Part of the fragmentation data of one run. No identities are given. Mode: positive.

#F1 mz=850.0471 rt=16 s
    164.9629 / 44
    175.9874 / 88
    212.9178 / 45
    227.9296 / 66
    228.9116 / 70
    236.9593 / 28
    249.8978 / 36
    299.9308 / 77
    319.9041 / 28
    324.9270 / 24
    328.9679 / 42
    330.9774 / 35
    358.1276 / 24
    359.9527 / 33
    451.9649 / 28
    563.9712 / 52
    583.9819 / 31
    655.9051 / 28
    675.9843 / 76
    807.9973 / 999
    809.0024 / 182
    850.0532 / 163

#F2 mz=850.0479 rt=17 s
    83.0216 / 27
    227.9268 / 55
    245.9356 / 54
    246.9215 / 48
    250.9115 / 25
    254.9716 / 28
    256.9669 / 31
    292.9214 / 30
    319.9267 / 38
    320.9150 / 24
    324.9303 / 25
    411.9353 / 37
    416.8788 / 24
    543.9807 / 28
    563.9597 / 29
    655.9689 / 36
    675.9714 / 64
    676.9836 / 25
    808.0019 / 999
    809.0027 / 205
    810.0054 / 28
    850.0414 / 154

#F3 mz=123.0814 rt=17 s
    95.0872 / 76
    105.9338 / 136
    110.9773 / 76
    123.0823 / 999

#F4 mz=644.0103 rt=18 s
    184.0998 / 44
    274.9450 / 29
    283.0257 / 60
    288.8865 / 37
    307.1611 / 43
    311.1472 / 34
    317.7480 / 49
    381.0140 / 63
    413.8006 / 38
    414.9114 / 52
    426.1151 / 41
    441.9389 / 60
    442.9506 / 123
    463.8600 / 51
    482.9219 / 40
    531.3829 / 46
    547.9376 / 63
    572.9946 / 40
    613.7642 / 47
    628.9382 / 32
    640.9846 / 47
    644.0107 / 999

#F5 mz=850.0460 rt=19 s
    212.9148 / 34
    216.9540 / 27
    227.9253 / 44
    228.9129 / 38
    244.9314 / 28
    245.9388 / 99
    246.9198 / 43
    247.9292 / 45
    295.9420 / 28
    299.9266 / 57
    319.9286 / 52
    329.9959 / 31
    339.9380 / 44
    381.9343 / 35
    451.9587 / 35
    543.9547 / 45
    655.9846 / 39
    675.9808 / 128
    808.0011 / 999
    809.0090 / 214
    810.0083 / 77
    850.0504 / 204

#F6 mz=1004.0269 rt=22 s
    84.0841 / 23
    84.9615 / 30
    177.8926 / 26
    228.0083 / 21
    230.2220 / 27
    248.9229 / 37
    264.9514 / 21
    292.9191 / 35
    410.7415 / 24
    504.4681 / 36
    514.8030 / 46
    527.8945 / 25
    790.0088 / 26
    799.2703 / 31
    895.1191 / 38
    922.0139 / 24
    923.0329 / 23
    943.9942 / 999
    944.9904 / 207
    946.9741 / 24
    949.3644 / 25

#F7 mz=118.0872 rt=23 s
    91.0549 / 43
    100.9354 / 55
    102.9708 / 71
    109.9923 / 59
    118.0879 / 999

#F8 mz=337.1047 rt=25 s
    115.0371 / 96
    159.0017 / 123
    169.0526 / 105
    201.0270 / 62
    202.8709 / 71
    210.9984 / 117
    221.0586 / 59
    227.1230 / 117
    229.0600 / 114
    259.9450 / 77
    281.9307 / 49
    293.9502 / 89
    295.1368 / 108
    319.1885 / 99
    337.1083 / 999

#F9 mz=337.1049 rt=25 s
    159.9318 / 62
    163.0122 / 39
    188.9624 / 67
    192.9066 / 82
    202.8745 / 62
    223.0521 / 72
    241.9246 / 67
    247.0487 / 54
    264.9541 / 82
    265.1491 / 87
    275.1116 / 92
    277.2244 / 54
    295.0541 / 62
    296.0097 / 92
    315.9306 / 46
    319.1745 / 62
    321.2133 / 49
    327.3650 / 59
    331.2161 / 77
    335.1928 / 208
    335.3572 / 87
    337.1046 / 999

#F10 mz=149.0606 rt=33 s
    84.9611 / 999
    86.9435 / 27
    87.9577 / 25
    89.9409 / 27
    92.0154 / 81
    98.9617 / 22
    102.9708 / 80
    105.0322 / 34
    121.0384 / 27
    125.0380 / 55
    129.9594 / 35
    130.9670 / 139
    130.9960 / 36
    132.0056 / 26
    136.9475 / 21
    142.9844 / 33
    149.0617 / 132

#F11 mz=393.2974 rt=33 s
    85.1010 / 136
    167.0300 / 70
    169.0190 / 126
    174.8962 / 70
    175.0271 / 126
    256.9627 / 248
    284.8409 / 105
    284.9120 / 70
    310.9451 / 115
    312.1736 / 91
    313.1996 / 84
    320.9491 / 52
    333.9211 / 80
    335.1772 / 122
    349.1098 / 140
    355.1619 / 175
    356.9189 / 161
    359.1728 / 98
    370.2041 / 101
    385.2283 / 66
    393.2972 / 999

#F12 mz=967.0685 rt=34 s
    250.9103 / 132
    256.9739 / 97
    297.9274 / 105
    360.0963 / 120
    421.4241 / 144
    431.9301 / 163
    453.9414 / 124
    510.5048 / 159
    523.5735 / 136
    545.9601 / 132
    563.9691 / 105
    575.7202 / 155
    612.8222 / 109
    622.0065 / 109
    642.8752 / 155
    677.9746 / 109
    789.9861 / 105
    811.6937 / 117
    856.8330 / 120
    860.1201 / 132
    922.0216 / 999
    923.0142 / 447

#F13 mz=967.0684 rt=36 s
    340.7706 / 136
    452.9872 / 97
    515.7333 / 141
    563.9789 / 88
    600.2753 / 92
    649.8058 / 136
    657.9905 / 220
    666.6230 / 114
    677.9692 / 123
    678.9442 / 163
    685.8730 / 88
    748.7656 / 150
    766.3726 / 145
    766.7815 / 92
    767.7603 / 167
    789.7758 / 101
    796.8911 / 189
    907.3919 / 154
    921.9348 / 185
    922.0189 / 999
    923.0247 / 158
    926.0409 / 123

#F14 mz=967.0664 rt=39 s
    135.9818 / 164
    224.9983 / 101
    299.9350 / 101
    318.0511 / 197
    341.9552 / 126
    350.8780 / 180
    360.9203 / 130
    431.9530 / 97
    452.5453 / 176
    545.9337 / 172
    550.9572 / 97
    663.7896 / 193
    669.7745 / 214
    677.9720 / 92
    693.8102 / 160
    697.9235 / 97
    747.6437 / 139
    777.4505 / 92
    789.9871 / 176
    854.5261 / 92
    922.0132 / 999
    922.1171 / 105

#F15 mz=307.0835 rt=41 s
    76.0427 / 150
    84.0474 / 343
    130.0525 / 999
    130.9377 / 198
    131.0440 / 150
    138.0156 / 167
    145.0630 / 176
    149.0825 / 150
    155.0860 / 150
    158.1077 / 150
    170.0248 / 172
    186.9430 / 158
    191.0228 / 141
    215.0391 / 150
    231.0884 / 163
    244.0477 / 158
    245.0211 / 150
    245.0615 / 154
    255.0630 / 158
    257.9333 / 154
    263.9872 / 154
    272.8889 / 172

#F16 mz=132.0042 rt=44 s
    84.9613 / 999
    85.9642 / 109
    86.0939 / 25
    89.0414 / 48
    90.9800 / 53
    95.0864 / 42
    102.9688 / 48
    112.9655 / 78
    129.0303 / 68

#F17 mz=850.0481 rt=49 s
    175.9862 / 51
    210.9148 / 37
    212.9202 / 51
    227.9270 / 96
    227.9707 / 58
    234.9612 / 40
    236.9590 / 44
    299.9231 / 72
    319.9281 / 82
    328.9612 / 37
    342.9163 / 52
    357.9561 / 36
    359.9466 / 61
    371.8933 / 37
    379.8993 / 44
    563.9694 / 45
    565.9678 / 45
    577.8557 / 45
    639.3989 / 37
    808.0030 / 999
    809.0039 / 174
    850.0495 / 119

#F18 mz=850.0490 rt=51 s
    175.9854 / 80
    217.9308 / 56
    221.9469 / 53
    227.9242 / 170
    236.9585 / 58
    245.9468 / 123
    297.9293 / 87
    299.9270 / 55
    339.9394 / 60
    359.9442 / 77
    359.9773 / 49
    409.8047 / 49
    440.0136 / 74
    441.9965 / 67
    451.9688 / 58
    472.9609 / 70
    675.9661 / 125
    676.9460 / 59
    808.0024 / 999
    809.0047 / 237
    810.0048 / 79
    850.0464 / 164

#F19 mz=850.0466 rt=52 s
    170.9884 / 34
    227.9250 / 31
    245.9336 / 33
    246.9195 / 31
    248.9167 / 117
    254.9880 / 51
    256.9730 / 39
    299.9177 / 39
    319.9268 / 39
    339.9411 / 29
    431.9595 / 39
    451.9531 / 38
    483.2560 / 34
    521.9683 / 32
    642.7637 / 29
    655.9603 / 34
    665.8638 / 29
    808.0012 / 999
    809.0118 / 200
    810.0261 / 40
    813.2905 / 32
    850.0436 / 181

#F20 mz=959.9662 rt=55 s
    229.9024 / 120
    247.9116 / 139
    247.9418 / 153
    313.2121 / 143
    337.1036 / 253
    384.9408 / 215
    392.4297 / 143
    406.9608 / 163
    432.7587 / 220
    449.9150 / 153
    543.9685 / 196
    549.8449 / 148
    581.9410 / 129
    606.0916 / 139
    679.5809 / 167
    713.9445 / 158
    766.2184 / 205
    790.0026 / 120
    824.2696 / 139
    957.9765 / 999
    958.0352 / 378
    959.9789 / 268

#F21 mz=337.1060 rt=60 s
    80.9530 / 85
    106.8713 / 118
    131.0020 / 99
    165.0137 / 107
    165.9368 / 83
    167.9340 / 83
    183.8553 / 75
    202.9523 / 96
    228.9465 / 91
    232.9227 / 102
    233.0352 / 96
    240.0193 / 67
    245.0425 / 77
    279.1395 / 110
    292.9284 / 80
    306.9122 / 69
    311.1855 / 99
    321.1045 / 91
    322.1711 / 88
    323.2052 / 91
    335.2360 / 64
    337.1046 / 999

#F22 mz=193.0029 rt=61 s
    82.0670 / 138
    84.9605 / 728
    100.9928 / 354
    120.0049 / 118
    120.9559 / 110
    123.9604 / 295
    128.9866 / 500
    130.9630 / 177
    133.9631 / 126
    135.0471 / 260
    138.0695 / 142
    144.9380 / 181
    146.9948 / 397
    148.9756 / 287
    148.9959 / 150
    153.0168 / 145
    165.0058 / 378
    169.9593 / 169
    174.9917 / 999
    180.0635 / 134
    181.9473 / 150
    193.0017 / 767

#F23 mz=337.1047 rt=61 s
    112.9277 / 71
    186.0261 / 167
    207.0523 / 97
    214.9355 / 102
    234.9855 / 99
    246.1837 / 60
    263.0482 / 99
    273.9867 / 68
    274.9819 / 88
    284.0105 / 68
    292.8549 / 77
    303.0247 / 54
    311.0778 / 133
    313.2178 / 133
    316.8731 / 108
    327.1086 / 40
    337.1034 / 999

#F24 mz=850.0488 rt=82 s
    128.9865 / 60
    228.9106 / 51
    245.9375 / 70
    246.9212 / 82
    247.9281 / 68
    249.9021 / 43
    262.9608 / 48
    265.0166 / 59
    297.9415 / 42
    299.9342 / 74
    359.9404 / 62
    544.9666 / 56
    563.9692 / 53
    583.9657 / 51
    635.9662 / 61
    675.9764 / 91
    807.9970 / 999
    808.1298 / 52
    808.6406 / 53
    809.0035 / 143
    809.1724 / 48
    850.0447 / 164

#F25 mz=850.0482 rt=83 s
    212.9174 / 50
    243.9706 / 46
    245.9350 / 98
    249.9012 / 46
    255.9712 / 52
    319.9358 / 68
    411.9431 / 48
    440.9693 / 48
    451.9484 / 97
    471.9651 / 43
    563.9739 / 92
    564.9725 / 97
    648.2798 / 51
    655.9805 / 43
    675.9738 / 157
    706.3794 / 67
    787.6316 / 47
    808.0006 / 999
    809.0010 / 305
    812.9212 / 45
    844.7248 / 53
    850.0398 / 264

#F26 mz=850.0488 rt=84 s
    115.0424 / 90
    136.0380 / 69
    185.0920 / 50
    227.9263 / 88
    228.9086 / 55
    230.9215 / 77
    245.9397 / 51
    246.9161 / 61
    247.9338 / 77
    248.9154 / 50
    264.9380 / 72
    299.9185 / 61
    411.9322 / 55
    494.7259 / 54
    563.9740 / 79
    576.7580 / 54
    631.6245 / 61
    655.9673 / 98
    675.9944 / 58
    678.9369 / 51
    807.9963 / 999
    809.0226 / 153

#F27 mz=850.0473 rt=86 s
    111.9801 / 38
    143.0011 / 37
    175.9893 / 52
    227.9297 / 181
    247.9369 / 44
    319.9315 / 45
    337.0143 / 38
    362.7909 / 42
    387.0270 / 38
    410.4042 / 48
    453.9538 / 41
    490.4824 / 39
    523.9518 / 55
    544.9957 / 38
    654.7532 / 40
    669.7845 / 38
    675.9896 / 185
    749.8259 / 51
    807.9953 / 999
    809.0063 / 60
    809.9911 / 57
    850.0411 / 159

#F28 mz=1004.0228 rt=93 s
    83.0233 / 34
    84.9623 / 55
    161.2064 / 22
    318.9539 / 29
    322.9969 / 38
    387.2390 / 30
    480.9004 / 35
    571.8386 / 34
    607.8132 / 26
    680.2405 / 32
    712.7388 / 48
    713.0312 / 28
    765.7924 / 28
    778.8077 / 33
    789.9899 / 29
    824.2239 / 25
    847.8203 / 29
    943.9904 / 999
    944.9931 / 127
    945.9824 / 33
    955.9684 / 22
    983.4770 / 24

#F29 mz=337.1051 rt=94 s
    169.9038 / 247
    202.0718 / 108
    221.1182 / 143
    231.9448 / 118
    239.1050 / 129
    253.0631 / 80
    257.1007 / 104
    260.8786 / 136
    264.9289 / 150
    279.3239 / 84
    280.9466 / 80
    290.8962 / 153
    294.9233 / 115
    305.1356 / 115
    313.2007 / 115
    318.8751 / 146
    334.9644 / 129
    335.2257 / 111
    337.1057 / 999

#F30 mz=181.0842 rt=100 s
    84.9606 / 173
    97.9717 / 612
    98.9755 / 125
    123.0401 / 188
    128.9870 / 136
    130.9735 / 184
    131.9751 / 240
    135.9881 / 136
    136.9498 / 188
    139.9641 / 258
    140.9980 / 129
    141.9582 / 999
    144.9921 / 140
    148.9796 / 254
    155.9729 / 136
    159.9694 / 815
    160.9847 / 129
    162.9277 / 188
    162.9538 / 184
    163.9406 / 295
    175.9918 / 140
    181.0840 / 604

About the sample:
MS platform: maXis 4G
Run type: blank
Project: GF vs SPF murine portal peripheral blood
